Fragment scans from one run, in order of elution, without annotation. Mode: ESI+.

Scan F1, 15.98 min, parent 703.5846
above 25% of base peak: 283.0367, 362.9979, 508.0858, 569.2404, 575.3344, 621.0894, 621.4159, 622.4958, 685.3746, 701.4542
5-25%: 220.9616, 395.0529, 419.0220, 439.0221, 480.3035, 489.2094, 496.2715, 595.4615, 645.3970, 659.3971, 685.5190, 687.1472

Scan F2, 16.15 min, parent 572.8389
above 25% of base peak: 312.1662, 554.3817, 554.5823, 555.4641
5-25%: 247.1782, 282.2093, 314.9433, 316.9905, 348.0215, 364.9911, 370.9592, 372.0526, 430.9282, 491.7092, 515.2407, 527.3657, 553.3342
below 5%: 284.1158, 506.2725, 536.4856

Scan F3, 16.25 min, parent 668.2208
above 25% of base peak: 586.3206, 587.3331, 588.3066
5-25%: 589.2981
below 5%: 450.1784, 530.2319, 565.2156, 588.6940, 666.5023

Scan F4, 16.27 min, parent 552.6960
above 25% of base peak: 412.0432, 427.0466, 428.0390
5-25%: 373.0033, 413.0351, 426.0553
below 5%: 160.0218, 181.0318, 197.0000, 235.0547, 236.9686, 251.0172, 256.0346, 298.2449, 353.9847, 372.0644, 373.9983, 400.0696, 410.1445, 414.0591, 429.0232, 464.1329

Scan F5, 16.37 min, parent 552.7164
above 25% of base peak: 412.0292, 427.0486
5-25%: 184.9904, 358.0206, 359.0821, 370.9906, 373.0796, 376.9015, 412.9807, 428.0339, 437.3343, 473.7487, 479.2100, 515.3345
below 5%: 168.8963, 190.9593, 211.1482, 225.9906, 282.1318, 345.9444, 400.0073, 536.3035

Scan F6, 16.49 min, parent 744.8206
above 25% of base peak: 608.2391, 663.2958, 664.3413
5-25%: 433.1369, 445.0305, 461.1186, 462.9572, 470.1782, 489.2408, 515.3972, 665.2369, 665.4404, 743.3073
below 5%: 338.7406, 429.0864, 447.0840, 504.8968, 541.2720, 608.4395, 709.5214, 720.0470, 727.4504

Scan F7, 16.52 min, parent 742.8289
above 25% of base peak: 663.3786, 664.3458
5-25%: 600.3677, 607.2219, 608.2212
below 5%: 285.0844, 371.1156, 460.9914, 463.0872, 469.0580, 489.2656, 551.2903, 552.2526, 599.4734, 601.4503, 602.4244, 603.5584, 607.3452, 657.2412, 665.2621, 697.1165, 707.5845

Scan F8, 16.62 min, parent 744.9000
above 25% of base peak: 664.3610, 665.3874
5-25%: 463.0569, 465.0399, 490.3342, 547.1272, 586.5017, 593.3055, 600.4857, 603.4882, 608.3875, 612.2406, 631.3037, 650.4594, 659.5843, 661.2383, 663.3489, 665.1687, 709.7349, 725.5239, 726.3087, 728.4989

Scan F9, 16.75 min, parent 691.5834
above 25% of base peak: 571.3115, 572.3424
5-25%: 609.5226, 656.5034
below 5%: 281.0531, 337.0532, 340.0217, 393.0836, 483.2718, 519.2093, 525.2720, 549.4594, 550.4783, 551.1832, 572.9017, 603.2256, 603.3982, 608.3032, 609.2423, 610.3578, 611.5863, 660.4599

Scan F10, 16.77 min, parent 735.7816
above 25% of base peak: 615.3375, 616.3615
5-25%: 393.0792, 456.1391, 480.1023, 617.3372, 653.3097, 654.3262
below 5%: 236.0529, 269.1155, 409.0531, 447.1160, 456.2724, 461.2120, 466.0542, 474.1155, 569.4537, 589.3417, 612.4907, 655.2955, 666.4278, 673.5315

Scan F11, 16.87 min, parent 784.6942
above 25% of base peak: 598.3393, 721.9406, 779.3853
5-25%: 501.0661, 502.2182, 504.2166, 522.2598, 594.4596, 600.5842, 700.4212, 702.3971, 703.3347, 704.1169, 721.3060, 722.4238, 722.5853, 736.3809, 738.1779, 739.5340, 780.4636, 781.4359, 782.5654

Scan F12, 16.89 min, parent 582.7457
above 25% of base peak: 564.4779, 565.4731
5-25%: 297.9593, 299.1155, 311.3035, 370.8661, 481.1491, 546.3424, 547.3658, 563.9594, 566.3219
below 5%: 176.9592, 263.9595, 292.1159, 298.2173, 312.1466, 337.0219, 441.9597, 522.4657, 530.1154, 535.6169, 565.0621

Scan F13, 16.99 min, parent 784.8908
above 25% of base peak: 502.1455, 522.1884, 598.4644, 599.4083, 722.3041, 779.3957, 780.3784
5-25%: 490.0845, 504.2184, 505.0759, 589.5049, 597.4495, 601.3140, 613.4216, 642.3970, 656.5222, 662.5242, 701.1827, 722.5945, 723.3518, 750.8670, 761.4910

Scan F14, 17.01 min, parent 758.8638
above 25% of base peak: 478.1298, 502.1534, 633.3943, 676.9329, 678.4273, 724.5842, 738.4142, 739.4807, 740.6080, 741.5139
5-25%: 418.9908, 481.3970, 501.1636, 538.4384, 587.1782, 632.1155, 644.6884, 681.4286, 691.4595, 711.2719, 712.3343, 715.3845

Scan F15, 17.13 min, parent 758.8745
above 25% of base peak: 303.2404, 392.1155, 402.1159, 434.4302, 471.0530, 475.3094, 478.2094, 491.0850, 494.3977, 504.0542, 575.3032, 576.3344, 601.3966, 613.4300, 619.4601, 655.1786, 676.2911, 678.1468, 681.4003, 694.2100, 738.3964, 739.3538

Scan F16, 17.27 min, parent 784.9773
above 25% of base peak: 500.3044, 502.1489, 504.0500, 520.1332, 522.1445, 575.4592, 599.4216, 602.4841, 631.0226, 700.4603, 704.3654, 722.4530, 780.5530
5-25%: 382.0836, 453.1787, 497.3667, 506.1154, 512.1467, 736.2717, 766.6238, 779.4272, 781.6154

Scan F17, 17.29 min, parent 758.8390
above 25% of base peak: 386.3179, 399.0546, 575.2728, 575.5685, 604.8848, 619.2404, 665.2673, 679.3120, 713.7090, 718.4279, 721.2716, 742.4906, 757.2655
5-25%: 478.1137, 480.3070, 501.2050, 616.3344, 674.2081, 678.2714, 681.3892, 687.4601, 739.4576

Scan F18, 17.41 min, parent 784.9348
above 25% of base peak: 425.1469, 502.1748, 503.2268, 505.1780, 601.6804, 694.0843
5-25%: 485.1466, 512.0215, 520.2412, 522.2738, 529.1778, 598.4576, 599.4999, 600.4275, 601.3337, 659.3352, 669.4908, 701.7715, 703.1780, 737.4901, 740.5214, 768.3965

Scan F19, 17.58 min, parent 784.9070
above 25% of base peak: 416.8667, 481.1238, 500.4280, 502.1463, 502.3385, 511.6161, 522.2406, 527.2405, 686.7732, 701.5843, 721.3339
5-25%: 478.4854, 504.2060, 512.1475, 702.8660, 710.4590, 764.0509
below 5%: 599.3869, 710.8192, 738.4797

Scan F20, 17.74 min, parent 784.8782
above 25% of base peak: 503.9596, 685.1780, 703.8358, 705.2663, 722.0594, 724.1777, 737.7108, 765.3686
5-25%: 356.8609, 446.1422, 511.1104, 529.1464, 599.9260, 607.8537, 668.3912, 737.2722, 761.8615

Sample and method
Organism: Fungi
Mass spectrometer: amaZon X
Study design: Crude extracts of many fungal strains isolated from plant root endosphere were profiled by UPLC-ESI-MS/MS for chemotaxonomy. Each run is a different strain in pure culture.
Preparation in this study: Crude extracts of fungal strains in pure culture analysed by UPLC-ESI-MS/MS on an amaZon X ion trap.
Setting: root endosphere isolate
Method: UPLC-ESI-MS/MS, amaZon X
Material: crude extract of pure fungal culture
Data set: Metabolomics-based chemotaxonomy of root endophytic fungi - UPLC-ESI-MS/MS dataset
